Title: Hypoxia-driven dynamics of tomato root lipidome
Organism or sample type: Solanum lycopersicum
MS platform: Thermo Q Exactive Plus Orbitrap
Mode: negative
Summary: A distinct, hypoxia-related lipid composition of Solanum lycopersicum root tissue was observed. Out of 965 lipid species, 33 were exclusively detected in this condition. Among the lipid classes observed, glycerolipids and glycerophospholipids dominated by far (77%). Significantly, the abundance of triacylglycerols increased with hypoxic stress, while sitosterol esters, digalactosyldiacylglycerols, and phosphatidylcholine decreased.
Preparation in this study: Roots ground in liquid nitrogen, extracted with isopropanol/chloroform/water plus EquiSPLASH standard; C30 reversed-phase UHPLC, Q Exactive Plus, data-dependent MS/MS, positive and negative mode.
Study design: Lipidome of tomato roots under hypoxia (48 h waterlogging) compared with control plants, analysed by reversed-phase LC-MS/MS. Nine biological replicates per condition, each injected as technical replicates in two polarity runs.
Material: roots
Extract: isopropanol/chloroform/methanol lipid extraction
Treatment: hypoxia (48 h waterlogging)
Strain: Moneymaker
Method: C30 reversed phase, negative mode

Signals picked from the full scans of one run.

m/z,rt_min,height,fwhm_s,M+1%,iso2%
214.851,26.14,1.5e5,23,-,-
135.894,26.14,5.0e4,26,-,-
134.893,26.17,4.7e5,10,-,-
136.890,26.17,1.4e5,24,-,-
160.917,26.17,1.1e5,32,-,-
177.859,26.17,7.9e4,23,-,-
145.049,26.19,4.7e5,58,-,-
113.023,26.19,2.7e5,50,-,-
206.850,26.19,2.0e5,24,-,-
208.848,26.19,1.6e5,23,-,-
883.699,26.19,1.0e5,6,-,-
190.855,26.19,6.1e4,13,-,-
116.920,26.22,4.2e5,192,-,-
212.849,26.22,3.4e5,26,-,-
209.849,26.22,2.6e5,21,-,-
210.848,26.22,2.3e5,24,-,-
112.980,26.22,2.0e5,36,-,-
180.859,26.22,1.4e5,15,-,-
724.683,26.22,1.1e5,7,49,-
112.998,26.22,1.0e5,26,-,-
214.846,26.22,1.0e5,24,-,-
196.854,26.22,9.4e4,16,-,-
336.856,26.22,6.4e4,34,-,-
194.853,26.22,6.2e4,28,-,-
176.858,26.22,5.1e4,24,-,-
112.946,26.25,1.8e5,8,-,-
913.714,26.28,4.1e5,7,64,17
239.060,26.28,1.1e5,8,-,-
313.079,26.28,7.6e4,11,-,-
165.040,26.28,6.4e4,10,-,-
887.698,26.33,1.9e5,6,55,-
105.018,26.33,7.1e4,439,-,-
111.007,26.38,7.0e4,34,-,-
643.179,26.38,6.8e4,15,51,-
573.525,26.41,1.7e5,7,-,-
407.169,26.41,1.6e5,32,-,-
321.870,26.44,4.9e4,10,-,-
384.935,26.44,4.9e4,6,-,-
319.873,26.47,1.3e5,13,-,-
397.889,26.47,1.1e5,10,-,-
329.902,26.47,9.8e4,15,-,-
320.060,26.47,9.3e4,11,-,-
127.036,26.47,8.2e4,8,-,-
144.027,26.47,7.9e4,8,-,-
250.847,26.47,7.4e4,11,-,-
185.894,26.47,6.9e4,8,-,-
253.882,26.47,5.7e4,10,-,-
124.893,26.47,4.9e4,52,-,-
170.832,26.49,4.0e5,11,-,-
163.839,26.49,3.9e5,11,-,-
165.836,26.49,3.7e5,11,-,-
154.973,26.49,3.7e5,8,-,-
190.888,26.49,3.3e5,32,-,-
221.878,26.49,3.1e5,49,-,-
224.880,26.49,2.9e5,34,-,-
195.024,26.49,2.9e5,10,-,-
168.835,26.49,2.6e5,10,-,-
261.914,26.49,2.4e5,52,-,-
188.887,26.49,2.3e5,32,-,-
241.856,26.49,2.2e5,11,-,-
184.889,26.49,2.2e5,29,-,-
264.934,26.49,2.2e5,8,-,-
183.897,26.49,2.0e5,13,-,-
173.868,26.49,1.8e5,8,-,-
129.878,26.49,1.7e5,8,-,-
251.885,26.49,1.6e5,8,-,-
189.888,26.49,1.6e5,28,-,-
243.853,26.49,1.5e5,11,-,-
192.890,26.49,1.4e5,32,-,-
186.887,26.49,1.2e5,32,-,-
175.865,26.49,1.2e5,8,-,-
293.049,26.49,1.2e5,10,-,-
131.875,26.49,1.2e5,8,-,-
246.852,26.49,1.2e5,10,-,-
167.833,26.49,1.1e5,15,-,-
139.907,26.49,7.4e4,10,-,-
125.891,26.49,6.8e4,8,-,-
170.943,26.49,5.9e4,11,-,-
187.888,26.52,2.4e5,32,-,-
239.060,26.52,2.3e5,6,-,-
313.079,26.52,1.9e5,6,-,-
112.981,26.52,1.8e5,31,-,-
165.040,26.52,1.4e5,6,-,-
314.097,26.52,1.2e5,16,-,-
223.028,26.52,7.2e4,8,-,-
913.714,26.57,3.6e5,6,62,-
136.890,26.57,9.6e4,31,-,-
197.807,26.60,1.3e5,18,-,-
113.024,26.60,1.2e5,8,-,-
901.714,26.60,1.2e5,7,-,-
199.804,26.60,6.8e4,13,-,-
208.848,26.63,1.6e5,28,-,-
211.850,26.63,1.2e5,18,-,-
195.810,26.63,8.5e4,20,-,-
112.980,26.65,1.9e5,20,-,-
334.855,26.65,5.2e4,24,-,-
112.946,26.68,1.9e5,10,-,-
145.049,26.71,4.5e5,13,-,-
239.060,26.74,1.4e5,6,-,-
313.079,26.74,9.4e4,8,-,-
165.040,26.74,7.0e4,8,-,-
194.878,26.74,5.3e4,68,-,-
134.893,26.76,2.9e5,29,-,-
927.730,26.76,2.2e5,10,75,24
223.046,26.79,1.4e5,1166,-,-
643.179,26.79,6.3e4,23,-,-
112.998,26.82,8.4e4,21,-,-
915.730,26.84,3.2e5,6,62,-
138.018,26.87,3.5e5,128,-,-
103.039,26.87,2.3e5,866,-,-
271.016,26.93,3.2e5,28,-,-
193.879,26.95,5.8e4,45,-,-
928.732,26.98,1.1e5,8,-,-
146.897,27.01,5.2e4,16,-,-
219.878,27.03,5.1e5,49,-,-
216.879,27.03,4.8e5,16,-,-
154.973,27.03,4.4e5,10,-,-
195.024,27.03,3.4e5,11,-,-
172.829,27.03,2.1e5,15,-,-
241.856,27.03,2.1e5,13,-,-
264.934,27.03,1.8e5,11,-,-
243.853,27.03,1.4e5,15,-,-
251.885,27.03,1.4e5,11,-,-
173.868,27.03,1.4e5,10,-,-
129.878,27.03,1.3e5,13,-,-
167.833,27.03,1.2e5,11,-,-
246.852,27.03,1.2e5,15,-,-
293.049,27.03,1.1e5,13,-,-
144.027,27.03,1.1e5,10,-,-
190.859,27.03,1.0e5,50,-,-
158.892,27.03,9.8e4,49,-,-
397.889,27.03,9.2e4,10,-,-
175.865,27.03,7.9e4,8,-,-
131.875,27.03,7.7e4,10,-,-
192.856,27.03,6.1e4,18,-,-
257.819,27.03,4.9e4,50,-,-
218.877,27.06,3.2e5,16,-,-
320.060,27.06,1.4e5,11,-,-
127.036,27.06,8.3e4,11,-,-
174.828,27.06,7.9e4,13,-,-
250.847,27.06,7.5e4,36,-,-
165.040,27.09,1.1e5,18,-,-
223.028,27.09,7.8e4,21,-,-
239.060,27.11,1.7e5,8,-,-
313.079,27.11,1.3e5,8,-,-
112.998,27.14,9.7e4,39,-,-
915.730,27.17,4.2e5,7,60,-
112.946,27.25,1.8e5,21,-,-
264.934,27.25,1.1e5,10,-,-
239.060,27.28,1.4e5,6,-,-
407.169,27.28,1.3e5,18,-,-
167.833,27.28,8.3e4,10,-,-
173.868,27.28,6.9e4,10,-,-
113.024,27.33,1.0e5,16,-,-
643.179,27.33,5.4e4,21,-,-
157.900,27.41,5.9e4,26,-,-
212.845,27.41,5.1e4,41,-,-
112.945,27.44,1.7e5,21,-,-
929.745,27.52,2.6e5,6,71,28
239.060,27.55,1.5e5,8,-,-
313.079,27.55,1.2e5,8,-,-
165.040,27.55,1.1e5,6,-,-
112.998,27.55,7.7e4,10,-,-
598.191,27.63,8.2e4,161,-,-
643.179,27.63,5.0e4,117,-,-
384.935,27.71,1.4e5,11,-,-
264.934,27.71,1.1e5,23,-,-
145.049,27.74,4.7e5,49,-,-
112.945,27.74,1.9e5,21,-,-
943.761,27.85,4.8e5,8,67,22
957.776,27.87,4.3e5,6,66,22
113.024,27.87,1.2e5,10,-,-
112.998,27.87,9.2e4,28,-,-
112.980,27.90,1.9e5,65,-,-
319.873,27.90,1.6e5,115,-,-
158.892,27.90,7.3e4,20,-,-
112.991,27.90,5.4e4,123,-,-
112.981,28.01,1.8e5,11,-,-
321.870,28.01,6.1e4,86,-,-
113.023,28.06,2.9e5,26,-,-
280.898,28.06,2.3e5,94,-,-
983.793,28.09,2.3e5,10,70,-
314.097,28.09,1.0e5,165,-,-
228.906,28.20,1.6e5,120,-,-
112.980,28.25,2.0e5,13,-,-
248.947,28.25,5.7e4,8,-,-
112.998,28.28,9.7e4,36,-,-
194.878,28.28,7.4e4,107,-,-
248.972,28.28,6.1e4,13,-,-
997.808,28.36,2.5e5,7,57,-
190.880,28.36,5.1e4,15,-,-
985.808,28.41,2.4e5,6,60,-
210.916,28.41,6.6e4,153,-,-
112.945,28.52,1.9e5,31,-,-
252.877,28.55,8.7e4,128,-,-
193.879,28.55,7.0e4,94,-,-
248.833,28.55,5.8e4,42,-,-
293.049,28.58,9.4e4,97,-,-
248.947,28.58,8.2e4,11,-,-
320.060,28.60,8.7e4,112,-,-
520.910,28.60,7.2e4,83,-,-
294.950,28.63,1.9e5,118,-,-
196.878,28.63,8.9e4,131,-,-
249.086,28.63,5.1e4,41,-,-
112.980,28.66,2.4e5,42,-,-
999.824,28.66,1.9e5,5,-,-
479.161,28.66,1.5e5,136,-,-
478.163,28.66,6.5e4,105,-,-
234.924,28.66,6.2e4,84,-,-
313.239,28.71,2.1e5,1238,24,-
481.162,28.74,1.9e5,152,-,-
112.998,28.74,7.1e4,8,-,-
292.868,28.77,2.5e5,358,-,-
480.164,28.87,8.1e4,120,-,-
146.922,28.87,7.2e4,32,-,-
384.935,28.90,4.9e5,109,-,-
286.865,28.90,2.3e5,303,-,-
140.034,28.90,4.9e4,272,-,-
112.980,28.93,2.1e5,34,-,-
254.875,28.93,5.3e4,107,-,-
257.876,28.93,5.2e4,78,-,-
260.878,28.93,5.1e4,101,-,-
248.947,28.95,7.5e4,16,-,-
355.074,28.95,6.6e4,89,-,-
285.032,28.98,7.2e4,96,-,-
255.876,29.01,8.7e4,118,-,-
112.998,29.01,8.0e4,23,-,-
215.128,29.01,6.6e4,101,-,-
113.023,29.04,2.6e5,8,-,-
256.875,29.06,1.0e5,151,-,-
286.027,29.12,7.7e4,88,-,-
248.832,29.12,6.0e4,31,-,-
195.024,29.14,5.0e5,105,-,-
170.943,29.14,1.9e5,575,-,-
146.965,29.14,1.5e5,149,-,-
255.822,29.14,1.3e5,107,-,-
129.974,29.14,8.9e4,88,-,-
158.892,29.14,8.1e4,88,-,-
164.888,29.14,6.0e4,83,-,-
287.866,29.17,4.1e5,384,-,-
144.027,29.17,1.2e5,109,-,-
248.971,29.17,7.4e4,23,-,-
172.940,29.17,6.1e4,394,-,-
249.089,29.17,6.0e4,34,-,-
284.867,29.22,3.6e5,390,-,-
221.082,29.25,5.6e4,524,-,-
477.162,29.28,9.3e4,115,-,-
112.980,29.31,2.1e5,39,-,-
248.947,29.31,6.9e4,18,-,-
289.866,29.33,2.6e5,351,-,-
112.945,29.33,1.9e5,24,-,-
482.165,29.33,5.2e4,157,-,-
138.018,29.39,4.3e5,123,-,-
257.819,29.39,1.4e5,110,-,-
258.876,29.39,1.1e5,339,-,-
113.023,29.41,2.8e5,26,-,-
259.816,29.44,7.5e4,79,-,-
288.865,29.50,4.1e5,400,-,-
174.860,29.63,1.7e5,185,-,-
216.848,29.68,1.2e5,99,-,-
112.998,29.68,9.7e4,47,-,-
158.892,29.68,9.4e4,44,-,-
182.856,29.71,7.5e4,183,-,-
182.861,29.74,1.0e5,172,-,-
214.851,29.77,3.1e5,228,-,-
180.859,29.77,2.6e5,219,-,-
295.182,29.77,9.2e4,232,-,-
425.400,29.85,5.3e4,121,-,-
211.850,29.87,2.5e5,204,-,-
176.858,29.87,1.2e5,110,-,-
325.185,29.87,6.7e4,116,-,-
193.086,29.87,5.8e4,332,-,-
209.849,29.90,5.0e5,274,-,-
208.848,29.90,3.6e5,223,-,-
212.845,29.90,9.4e4,275,-,-
481.463,29.90,8.1e4,121,-,-
206.850,29.93,4.6e5,258,-,-
137.023,29.93,2.2e5,343,-,-
124.990,29.93,1.3e5,598,-,-
467.447,29.93,7.9e4,86,-,-
495.479,30.06,5.8e4,83,-,-
112.980,30.09,2.1e5,83,-,-
113.024,30.09,1.6e5,11,-,-
453.432,30.09,7.3e4,120,-,-
210.848,30.12,4.9e5,262,-,-
112.946,30.12,1.9e5,19,-,-
177.859,30.12,1.8e5,204,-,-
179.859,30.12,1.0e5,105,-,-
509.494,30.12,6.3e4,107,-,-
523.510,30.12,5.4e4,78,-,-
214.846,30.14,2.3e5,236,-,-
239.067,30.14,1.2e5,588,-,-
439.416,30.14,6.9e4,121,-,-
184.858,30.14,5.6e4,58,-,-
265.148,30.14,5.4e4,198,-,-
196.854,30.17,8.3e4,236,-,-
180.855,30.17,5.8e4,131,-,-
361.187,30.20,1.3e5,283,-,-
416.228,30.22,2.4e5,233,22,-
112.998,30.22,7.7e4,29,-,-
213.847,30.25,1.2e5,131,-,-
193.854,30.25,6.7e4,118,-,-
198.808,30.28,1.5e5,112,-,-
211.846,30.28,9.3e4,162,-,-
519.172,30.28,7.1e4,152,-,-
359.190,30.33,3.4e5,573,-,-
112.998,30.33,7.8e4,18,-,-
138.018,30.36,4.4e5,44,-,-
163.112,30.36,6.6e4,316,-,-
208.061,30.36,6.0e4,120,-,-
118.028,30.36,5.2e4,270,-,-
299.919,30.39,4.8e5,505,16,-
112.945,30.39,2.0e5,11,-,-
395.166,30.39,1.5e5,123,-,-
369.243,30.39,6.6e4,178,-,-
179.856,30.39,5.5e4,71,-,-
178.858,30.41,1.7e5,147,-,-
372.227,30.41,7.0e4,227,-,-
112.991,30.41,5.9e4,63,-,-
233.166,30.44,6.6e4,126,-,-
145.050,30.49,4.7e5,240,-,-
181.837,30.49,4.6e5,147,-,-
164.835,30.49,6.2e4,89,-,-
207.139,30.52,3.4e5,642,-,-
193.815,30.52,3.0e5,113,-,-
397.163,30.52,9.8e4,126,-,-
190.855,30.52,5.9e4,105,-,-
158.892,30.55,7.0e4,18,-,-
311.169,30.55,6.9e4,123,-,-
257.857,30.55,6.8e4,150,-,-
241.758,30.57,5.9e4,84,-,-
128.034,30.60,8.5e4,870,-,-
222.044,30.60,5.5e4,142,-,-
125.096,30.60,4.9e4,220,-,-
321.814,30.63,5.0e4,204,-,-
162.838,30.68,1.9e5,120,-,-
112.944,30.68,1.9e5,11,-,-
351.197,30.68,4.9e4,149,-,-
179.840,30.71,4.6e5,151,-,-
112.980,30.71,2.1e5,29,-,-
196.811,30.71,1.1e5,126,-,-
218.817,30.74,2.6e5,136,-,-
112.998,30.74,9.3e4,18,-,-
113.023,30.79,3.0e5,15,-,-
183.834,30.79,1.5e5,136,-,-
327.254,30.79,6.7e4,669,-,-
239.760,30.79,4.9e4,31,-,-
220.814,30.82,2.5e5,159,-,-
137.023,30.82,2.4e5,204,-,-
160.841,30.82,2.0e5,142,-,-
367.907,30.82,1.7e5,267,18,-
158.892,30.82,6.6e4,16,-,-
422.186,30.84,7.0e4,110,-,-
112.946,30.87,2.0e5,10,-,-
194.853,30.87,5.9e4,108,-,-
277.821,30.90,2.3e5,129,-,-
386.209,30.90,7.2e4,274,-,-
521.436,30.98,5.1e4,243,-,-
339.254,30.98,5.1e4,19,-,-
112.998,31.03,9.3e4,24,-,-
113.024,31.06,1.7e5,18,-,-
119.946,31.06,7.7e4,189,-,-
259.854,31.06,5.5e4,108,-,-
113.059,31.09,6.3e4,176,-,-
201.076,31.11,1.0e5,1005,-,-
360.193,31.14,8.3e4,343,-,-
112.980,31.17,2.4e5,45,-,-
299.866,31.17,5.5e4,131,-,-
158.892,31.19,8.0e4,21,-,-
233.103,31.19,7.4e4,237,-,-
459.291,31.19,6.5e4,215,-,-
165.018,31.22,1.2e5,369,-,-
271.832,31.22,5.4e4,100,-,-
113.023,31.25,3.2e5,26,-,-
353.212,31.27,2.6e5,634,-,-
222.811,31.27,9.1e4,116,-,-
180.066,31.27,6.2e4,172,-,-
384.263,31.30,2.9e5,541,-,-
112.944,31.30,2.1e5,37,-,-
112.998,31.33,9.0e4,18,-,-
158.892,31.33,9.0e4,10,-,-
151.039,31.33,6.9e4,280,-,-
227.129,31.33,5.1e4,76,-,-
197.081,31.36,7.4e4,202,-,-
297.869,31.36,5.5e4,128,-,-
194.082,31.38,3.7e5,752,-,-
112.980,31.38,2.6e5,39,-,-
112.981,31.41,2.2e5,11,-,-
195.066,31.46,5.5e4,251,-,-
155.034,31.49,6.6e4,488,-,-
232.986,31.52,2.4e5,363,-,-
113.024,31.57,2.7e5,11,-,-
227.982,31.57,1.7e5,599,-,-
219.087,31.57,5.0e4,63,-,-
138.018,31.60,4.9e5,232,-,-
407.169,31.60,2.4e5,486,-,-
112.980,31.65,2.5e5,21,-,-
272.231,31.65,5.4e4,26,-,-
309.207,31.68,9.8e4,621,-,-
187.133,31.73,5.7e4,53,-,-
